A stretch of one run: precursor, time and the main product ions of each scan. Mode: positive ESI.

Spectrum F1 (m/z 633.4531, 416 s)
#mz,abundance
142.937,8
158.966,5
175.140,6
184.886,6
226.953,5
227.136,5
231.927,6
310.308,6
322.869,7
331.176,4
335.803,5
337.877,7
345.186,7
374.301,6
385.180,8
389.249,4
397.237,4
401.653,7
406.237,6
485.725,6
500.130,5
527.015,5
539.332,6
565.044,6
576.303,5
630.184,6
631.549,4
633.452,100

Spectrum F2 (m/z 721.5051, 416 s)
#mz,abundance
106.942,16
132.982,17
217.823,24
227.958,17
269.759,19
291.888,17
348.864,29
374.293,16
391.774,15
396.873,13
420.334,20
452.883,11
471.180,12
487.297,14
519.172,13
528.703,11
539.285,15
555.837,12
573.883,11
617.221,12
619.067,12
633.416,12
662.798,13
685.431,15
700.705,12
719.271,16
719.533,18
721.509,100

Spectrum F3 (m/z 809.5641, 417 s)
#mz,abundance
152.074,17
156.947,15
176.071,17
226.953,16
227.961,17
254.957,14
265.945,11
281.920,14
355.265,12
365.192,13
447.903,12
451.178,14
471.219,12
494.051,18
507.327,17
511.001,12
514.308,13
521.346,13
524.792,17
693.579,12
703.283,13
718.481,11
763.444,12
780.064,12
807.314,12
807.388,12
808.032,13
809.567,100

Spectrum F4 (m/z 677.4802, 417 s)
#mz,abundance
148.866,5
184.892,6
226.953,6
259.054,5
262.139,6
276.284,7
284.805,5
306.213,7
325.234,5
338.120,5
349.817,6
404.087,9
410.179,5
415.781,8
421.233,6
441.311,6
458.305,5
481.271,5
504.078,9
530.586,6
552.306,5
558.417,6
635.182,6
674.394,6
675.424,5
675.470,5
675.516,7
677.484,100

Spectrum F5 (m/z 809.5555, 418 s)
#mz,abundance
220.127,30
226.953,28
232.137,24
238.177,21
269.864,22
293.172,22
295.132,24
307.863,21
324.987,22
345.202,25
358.138,28
365.144,22
368.250,20
385.169,27
458.186,17
466.720,26
468.907,22
494.317,21
541.799,22
555.257,18
601.515,21
626.294,21
633.848,28
667.995,26
687.925,17
740.414,22
807.949,24
809.556,100

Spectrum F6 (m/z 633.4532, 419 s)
#mz,abundance
158.964,4
184.889,9
192.925,3
226.881,4
228.993,4
231.101,4
245.861,6
248.782,4
266.176,4
283.269,5
334.331,4
343.226,5
369.940,4
372.156,5
388.826,4
438.247,4
443.073,4
451.136,6
470.278,4
489.858,5
502.466,5
529.981,4
551.225,5
581.187,5
582.810,5
591.220,4
601.407,4
633.455,100

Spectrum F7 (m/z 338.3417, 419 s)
#mz,abundance
125.095,93
135.077,100
154.016,68
225.869,86
231.761,11
276.082,95
280.225,84
311.133,82

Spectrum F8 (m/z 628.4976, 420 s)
#mz,abundance
129.984,46
184.892,57
213.114,69
259.169,40
269.243,55
283.262,55
284.812,45
288.924,49
311.709,58
314.830,57
339.196,42
346.778,63
350.875,73
352.805,51
382.879,90
390.979,42
391.196,58
400.183,55
437.885,46
480.337,60
489.298,40
550.179,43
556.800,54
563.357,49
583.825,51
625.383,100
625.492,54
626.364,60

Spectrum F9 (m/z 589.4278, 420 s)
#mz,abundance
128.951,3
140.079,2
146.917,3
157.914,3
158.189,3
175.912,2
179.116,3
184.888,3
208.869,3
212.794,4
221.917,3
250.077,3
306.857,3
313.831,3
315.915,3
329.840,3
331.947,3
336.061,2
393.207,4
394.204,2
403.730,3
453.175,4
454.189,2
457.286,3
520.756,2
545.352,4
586.988,2
589.429,100

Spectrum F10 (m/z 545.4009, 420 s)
#mz,abundance
133.060,4
249.925,3
252.070,3
263.852,3
276.234,4
283.282,3
311.129,4
336.167,3
337.709,3
349.120,3
349.179,4
375.291,3
376.862,3
384.036,3
389.371,3
395.209,3
398.174,4
446.405,4
453.252,4
461.180,4
463.808,3
473.395,3
479.420,4
484.690,4
503.278,3
531.291,3
540.534,3
545.403,100

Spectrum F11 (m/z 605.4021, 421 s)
#mz,abundance
103.008,46
142.880,73
155.959,78
157.077,54
181.087,100
205.050,63
226.956,36
245.147,61
246.776,8
249.117,39
264.930,58
270.197,58
278.239,41
302.871,69
359.381,32
381.213,47
382.065,41
385.184,68
403.182,46
418.113,53
436.128,34
447.208,49
523.248,44
564.561,53
573.339,44
591.350,73
602.197,47

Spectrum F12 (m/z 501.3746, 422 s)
#mz,abundance
158.966,4
168.061,3
170.181,3
184.891,3
227.225,3
250.939,5
252.879,4
267.739,3
267.925,4
269.099,4
279.745,3
290.930,3
303.762,3
305.029,3
305.158,4
306.153,3
356.094,5
385.742,3
399.891,3
404.289,4
416.198,3
440.223,3
448.231,3
463.178,3
469.259,3
481.396,3
499.356,3
501.374,100

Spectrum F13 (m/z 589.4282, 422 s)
#mz,abundance
129.983,12
140.112,15
184.889,17
185.075,10
186.885,11
217.271,10
231.003,13
292.140,11
299.265,12
309.708,15
312.334,11
334.163,9
334.276,13
346.170,11
362.288,11
411.359,13
456.167,9
468.927,14
481.304,11
495.272,9
504.331,15
530.424,12
531.465,10
562.397,9
586.794,13
587.556,11
587.894,9
589.423,100

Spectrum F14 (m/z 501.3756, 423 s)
#mz,abundance
107.967,3
158.965,3
173.099,3
219.132,3
248.163,2
248.731,3
250.190,2
263.264,2
279.226,2
312.792,3
327.329,2
330.332,2
333.356,3
347.790,3
379.777,3
394.481,3
418.096,2
452.214,2
458.138,3
462.476,3
463.183,3
468.708,3
493.272,4
494.524,3
496.797,2
499.285,3
499.378,3
501.375,100

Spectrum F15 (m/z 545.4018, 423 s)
#mz,abundance
107.967,8
132.984,9
151.012,7
205.030,6
209.883,5
212.170,11
254.210,7
286.908,11
323.180,8
327.221,3
349.191,6
421.178,1
441.297,3
443.076,1
445.942,9
480.305,7
482.366,1
496.110,8
512.851,6
530.168,4
543.411,5
545.401,100

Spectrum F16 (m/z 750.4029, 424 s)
#mz,abundance
197.978,10
219.840,11
250.076,9
251.083,16
253.075,9
309.117,9
317.051,10
319.039,9
331.159,10
347.148,10
351.046,9
352.812,9
383.186,9
450.730,9
487.174,13
494.356,10
495.033,9
637.262,14
693.343,23
694.351,17
695.360,10
696.349,17
709.101,11
709.381,100
709.467,10
710.386,61
711.382,72
712.378,20

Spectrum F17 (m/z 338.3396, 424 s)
#mz,abundance
107.084,9
109.064,10
109.095,10
125.088,7
137.090,7
137.113,10
150.036,8
150.092,35
150.136,7
151.091,7
152.076,12
152.107,17
152.154,7
153.081,9
154.085,6
182.111,11
184.015,7
194.088,11
195.091,20
196.095,11
196.131,8
224.127,100
225.134,8
240.143,8
322.186,10
335.901,7
336.252,33
336.302,10

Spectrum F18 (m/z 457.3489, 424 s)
#mz,abundance
105.040,6
117.065,3
122.004,4
141.113,3
183.231,4
184.099,4
184.885,4
204.025,3
222.935,3
227.103,3
237.017,3
254.176,4
261.135,11
266.055,4
275.233,4
300.086,4
315.176,4
322.651,4
344.909,4
361.785,3
370.200,4
388.029,4
388.217,4
394.856,3
405.408,5
411.154,4
423.789,3
457.350,100

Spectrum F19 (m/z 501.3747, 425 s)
#mz,abundance
140.070,7
140.141,8
158.016,9
171.138,8
215.132,11
251.884,7
253.051,8
255.125,9
271.797,5
295.169,5
319.826,7
320.862,4
324.893,10
333.822,8
352.820,9
372.874,7
394.743,4
395.063,4
415.180,7
425.200,11
429.013,7
435.281,8
463.196,9
468.454,7
493.291,5
496.980,3
499.797,11
501.375,100

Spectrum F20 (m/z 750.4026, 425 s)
#mz,abundance
133.076,7
189.168,7
253.082,10
265.086,10
270.895,9
315.054,8
336.069,7
345.135,8
357.159,10
385.227,7
386.193,8
418.239,7
463.196,8
487.192,8
545.195,11
577.350,9
631.427,9
655.323,14
656.334,11
661.298,9
679.424,10
680.404,10
693.358,30
695.347,11
709.375,100
710.382,70
711.380,67
712.391,27

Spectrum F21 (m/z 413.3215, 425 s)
#mz,abundance
133.102,8
138.066,11
150.131,9
155.016,7
214.759,9
217.108,6
224.126,9
279.150,11
285.248,10
286.827,8
297.279,11
341.708,9
345.900,11
348.905,9
366.415,12
367.280,11
371.169,9
401.885,3
410.416,8
413.322,100

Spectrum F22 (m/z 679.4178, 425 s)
#mz,abundance
154.996,9
184.881,9
190.871,11
200.967,11
205.084,8
240.909,14
254.890,11
268.966,14
301.180,11
311.256,8
323.180,8
353.262,9
371.143,9
404.695,13
405.227,9
427.296,14
461.266,9
470.870,9
507.412,10
550.324,9
602.438,11
628.672,12
630.420,9
645.698,10
653.358,11
676.752,13
677.468,26
679.421,100

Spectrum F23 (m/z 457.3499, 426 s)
#mz,abundance
135.116,4
149.084,6
178.852,3
180.921,5
219.250,2
272.873,6
300.365,7
346.829,5
363.164,4
369.040,5
370.130,5
371.170,2
406.794,5
414.348,5
414.810,3
427.657,1
446.274,6
457.347,100

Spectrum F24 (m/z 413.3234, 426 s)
#mz,abundance
151.140,6
152.012,5
184.015,8
184.891,5
217.107,10
219.854,5
261.156,2
298.072,9
303.210,3
327.077,4
332.807,5
337.212,3
337.416,6
337.716,5
342.105,2
343.181,3
347.708,2
352.397,6
379.839,5
384.043,4
388.181,1
390.310,5
398.297,5
408.036,2
410.379,5
411.392,6
413.323,100

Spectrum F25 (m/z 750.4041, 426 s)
#mz,abundance
197.094,7
301.020,7
318.069,6
319.053,8
331.137,7
333.066,7
334.844,6
388.211,7
431.518,6
460.300,8
489.163,6
540.094,7
611.572,7
631.424,9
653.315,7
654.331,7
656.303,8
686.676,6
693.346,27
694.356,13
695.344,22
696.364,12
709.164,6
709.378,100
710.381,77
711.378,43
712.378,28
713.377,10

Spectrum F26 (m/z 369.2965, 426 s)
#mz,abundance
107.963,35
117.067,12
173.073,15
186.880,8
259.169,23
268.264,36
281.181,22
302.182,7
313.094,20
315.267,18
324.315,22
327.070,19
343.066,16
369.294,100

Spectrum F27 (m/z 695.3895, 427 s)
#mz,abundance
184.891,25
207.930,31
226.957,27
265.892,48
309.299,34
310.662,30
311.295,65
358.837,43
360.313,27
368.119,34
372.162,50
375.244,30
387.178,30
393.205,28
427.196,33
460.838,40
475.306,50
513.198,28
514.836,29
524.113,37
524.185,36
543.411,40
547.185,37
553.399,26
598.841,29
664.417,28
687.714,35
693.477,100

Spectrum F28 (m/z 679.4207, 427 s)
#mz,abundance
115.109,30
150.126,39
158.963,63
184.891,51
241.156,36
257.914,32
278.206,41
283.258,36
294.140,38
295.853,38
304.161,44
311.297,64
331.219,32
345.274,40
347.794,55
351.254,40
353.287,49
408.941,38
432.138,54
505.297,37
514.448,54
538.356,32
581.090,41
598.403,38
640.075,48
677.431,70
677.472,31
679.413,100

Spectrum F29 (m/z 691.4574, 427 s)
#mz,abundance
128.951,9
135.003,11
142.937,9
149.026,8
157.027,7
227.949,12
235.884,13
252.111,12
271.012,9
282.063,6
283.080,8
292.858,10
350.896,8
353.263,10
355.156,9
363.057,6
369.296,8
370.831,11
438.192,8
515.690,9
553.268,7
575.089,7
577.956,9
614.440,11
622.438,8
688.682,10
689.551,8
691.458,100

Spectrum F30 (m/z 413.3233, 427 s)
#mz,abundance
107.961,3
116.050,7
157.169,2
165.025,11
177.876,11
181.100,12
184.869,11
187.087,14
214.178,7
246.857,9
278.255,8
310.294,10
311.304,9
329.255,3
345.267,7
366.425,8
366.875,11
371.088,11
397.415,9
398.122,10
413.323,100

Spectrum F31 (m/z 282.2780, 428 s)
#mz,abundance
98.103,100
128.107,53
135.111,51
161.971,65
179.043,57
207.001,54

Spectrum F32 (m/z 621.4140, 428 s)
#mz,abundance
119.082,71
174.014,88
288.055,66
293.144,75
296.329,75
302.064,63
307.171,78
324.404,64
329.123,61
329.201,76
340.362,56
344.188,54
353.287,63
361.186,51
373.415,85
393.209,56
424.272,64
427.221,56
435.289,76
531.061,59
541.695,88
553.255,88
554.250,81
555.259,54
561.317,58
581.589,71
583.564,68
621.412,100

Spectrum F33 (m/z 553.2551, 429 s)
#mz,abundance
98.976,4
115.058,4
133.070,5
135.075,5
135.119,5
151.133,4
225.881,5
227.202,5
251.956,4
266.871,5
286.184,5
312.166,5
312.190,6
313.185,6
340.796,4
363.403,5
366.880,5
367.219,5
406.234,6
419.184,11
434.157,4
474.227,6
511.667,6
543.746,4
550.633,6
551.197,4
551.627,4
553.257,100

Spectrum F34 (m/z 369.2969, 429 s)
#mz,abundance
97.098,22
182.878,13
185.054,14
267.785,9
268.258,20
283.262,18
324.706,6
341.252,22
356.240,9
369.297,100

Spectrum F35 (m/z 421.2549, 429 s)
#mz,abundance
153.054,100
163.078,36
172.137,25
198.211,24
202.063,33
203.046,37
235.093,39
262.167,28
290.188,21
304.175,25
309.117,91
309.142,26
312.138,24
348.173,49
352.678,51
353.265,29
357.268,28
374.059,29
376.310,18
419.221,27
421.257,92

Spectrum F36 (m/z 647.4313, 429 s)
#mz,abundance
122.101,23
147.125,21
189.165,20
200.958,17
217.128,20
230.097,19
242.844,17
264.940,22
269.864,20
286.150,25
304.144,35
317.218,18
347.173,21
356.373,22
367.265,22
416.158,27
451.217,18
489.202,20
499.748,20
536.761,20
577.398,19
592.363,20
602.252,18
603.410,20
612.366,22
617.672,24
625.612,21
647.438,100

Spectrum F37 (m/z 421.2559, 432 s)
#mz,abundance
107.047,20
123.115,26
125.060,20
126.067,30
136.052,26
153.053,100
154.057,44
155.068,27
156.977,21
171.067,43
182.114,24
191.105,22
222.905,20
227.126,21
236.159,17
240.865,17
268.078,20
294.987,24
309.138,18
310.155,28
343.041,21
358.412,20
361.097,24
361.243,16
362.227,22
376.309,22
389.080,16
421.259,40

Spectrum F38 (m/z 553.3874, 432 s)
#mz,abundance
107.965,19
167.002,25
184.894,21
206.088,19
222.940,16
235.169,17
248.138,30
263.194,23
282.053,19
284.301,24
292.130,24
312.172,19
313.182,100
314.176,20
314.184,17
315.183,17
366.761,19
371.153,16
400.118,15
414.287,20
419.192,16
446.459,27
508.322,15
528.629,16
539.363,16
550.595,24
550.642,20
551.355,19

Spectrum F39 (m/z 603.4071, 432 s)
#mz,abundance
107.969,45
117.090,39
123.844,31
142.937,34
155.966,42
179.067,32
198.054,22
258.221,31
264.926,18
281.105,28
301.135,38
311.276,42
325.215,29
342.223,27
351.005,23
355.178,30
377.306,27
412.855,36
455.326,16
463.196,39
465.297,23
503.313,30
564.518,28
600.333,21
601.318,29
601.416,48
601.489,45
603.409,100

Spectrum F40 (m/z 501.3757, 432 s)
#mz,abundance
115.038,35
128.955,39
162.065,35
181.126,57
184.886,48
186.048,27
202.014,28
207.144,32
224.187,19
233.080,29
252.873,30
262.880,30
283.258,30
307.237,34
365.264,32
371.153,20
384.726,22
393.212,24
430.386,34
443.277,35
444.302,24
451.182,30
464.181,26
483.271,28
488.149,46
498.822,28
499.249,40
501.379,100

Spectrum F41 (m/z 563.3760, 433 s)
#mz,abundance
173.080,19
180.969,16
200.859,15
212.869,13
232.097,11
273.838,8
287.859,13
293.175,13
309.222,7
310.308,11
310.336,14
325.876,13
337.084,14
345.249,23
366.803,14
367.191,13
389.194,12
455.398,20
464.494,9
466.066,16
496.309,15
506.614,13
528.066,19
529.361,15
560.364,20
560.394,15
561.393,35
563.380,100

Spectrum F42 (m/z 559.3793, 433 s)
#mz,abundance
149.048,20
184.889,11
185.081,19
244.836,16
261.102,12
274.824,12
282.268,7
302.207,6
321.901,17
322.101,17
325.212,17
374.078,14
383.939,23
394.000,20
427.008,16
433.212,15
452.037,12
453.668,18
474.184,14
494.773,18
503.546,16
512.217,12
517.559,7
517.999,7
537.084,17
555.754,15
559.376,100

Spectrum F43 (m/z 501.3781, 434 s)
#mz,abundance
107.053,52
128.066,34
133.067,41
163.116,50
183.978,34
184.894,27
210.088,34
225.193,28
236.129,32
244.098,40
248.904,47
255.148,29
255.227,26
274.105,31
313.814,41
314.269,47
320.859,32
332.180,28
335.741,33
392.204,23
404.230,44
426.716,48
431.201,29
442.298,30
444.300,28
495.096,26
499.379,38
501.375,100

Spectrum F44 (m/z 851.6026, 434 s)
#mz,abundance
133.983,23
137.057,30
158.963,26
221.935,21
226.952,25
236.934,21
240.912,29
265.948,22
296.967,24
316.903,23
341.149,21
363.172,25
369.301,30
371.162,25
373.224,23
428.111,26
444.864,20
488.256,32
524.807,23
537.372,21
546.181,31
554.412,20
582.056,23
654.692,25
702.355,23
790.579,22
830.788,21
851.599,100

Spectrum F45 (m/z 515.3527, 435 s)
#mz,abundance
135.082,30
150.175,33
153.057,30
158.089,30
175.955,26
177.063,25
193.050,28
195.071,31
207.067,46
215.062,12
239.117,34
245.154,29
252.880,31
308.985,22
332.224,35
335.220,39
387.794,16
444.805,33
459.273,26
460.301,21
470.343,19
512.262,29
512.419,23
513.352,31
513.384,15
515.359,100

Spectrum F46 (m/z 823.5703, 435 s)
#mz,abundance
135.008,32
135.024,28
166.114,26
250.184,38
269.972,34
283.946,27
289.195,26
339.915,21
346.793,60
368.823,24
417.804,28
420.987,21
452.909,25
466.174,27
471.272,21
493.340,33
512.866,23
525.103,23
553.349,27
570.860,21
591.012,21
610.397,23
631.760,23
739.380,24
739.472,29
820.551,26
821.504,23
823.574,100

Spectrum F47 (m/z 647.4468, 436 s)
#mz,abundance
140.867,8
144.082,8
147.115,7
172.874,10
208.102,8
223.093,8
223.099,8
224.095,7
235.050,9
244.002,7
259.150,8
294.875,12
334.147,9
335.176,9
335.218,100
336.223,32
337.091,9
337.232,27
337.376,8
371.161,8
379.816,7
382.918,8
441.295,8
471.228,7
505.862,8
560.417,9
594.340,11
645.227,10

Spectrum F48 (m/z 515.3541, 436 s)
#mz,abundance
105.067,41
174.937,25
176.076,53
177.057,51
184.886,44
189.000,41
211.053,39
242.853,28
265.085,43
270.139,46
293.243,45
371.000,52
433.236,31
459.370,21
506.534,18
512.351,34
512.545,37
513.226,32
513.428,46
515.356,100

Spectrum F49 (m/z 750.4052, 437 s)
#mz,abundance
331.140,6
332.155,5
351.069,4
387.205,4
464.233,4
471.151,4
487.176,4
488.188,4
489.181,4
505.216,4
532.306,4
581.219,5
631.429,8
632.430,5
637.312,4
653.320,16
654.312,4
655.326,4
656.317,4
693.348,28
694.348,20
695.346,15
696.361,6
709.227,4
709.382,100
710.384,48
711.375,52
712.383,28

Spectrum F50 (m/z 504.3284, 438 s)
#mz,abundance
151.946,31
155.130,28
163.116,39
184.885,32
190.123,30
191.113,34
208.134,27
227.181,30
233.917,28
236.123,35
238.140,29
247.095,30
253.871,42
273.265,27
332.162,27
360.858,34
387.241,30
389.179,39
389.666,40
424.068,30
442.281,37
443.299,32
444.305,48
500.807,40
501.324,26
501.379,32
502.336,39
504.325,100

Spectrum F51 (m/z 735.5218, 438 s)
#mz,abundance
135.139,12
158.969,14
161.056,13
192.947,13
206.032,18
207.104,14
226.944,14
233.086,12
252.870,10
280.082,10
297.087,9
310.136,10
370.774,10
422.262,11
480.301,10
543.185,10
555.401,10
561.355,12
573.211,9
576.977,12
609.812,9
622.400,13
649.405,12
673.468,10
674.475,11
697.652,10
733.513,11
735.518,100

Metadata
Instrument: maXis
Material: natural product library compound MLS000877015
Method: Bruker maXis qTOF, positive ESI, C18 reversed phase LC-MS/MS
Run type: standard
Data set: NIH Natural Products Library
Repository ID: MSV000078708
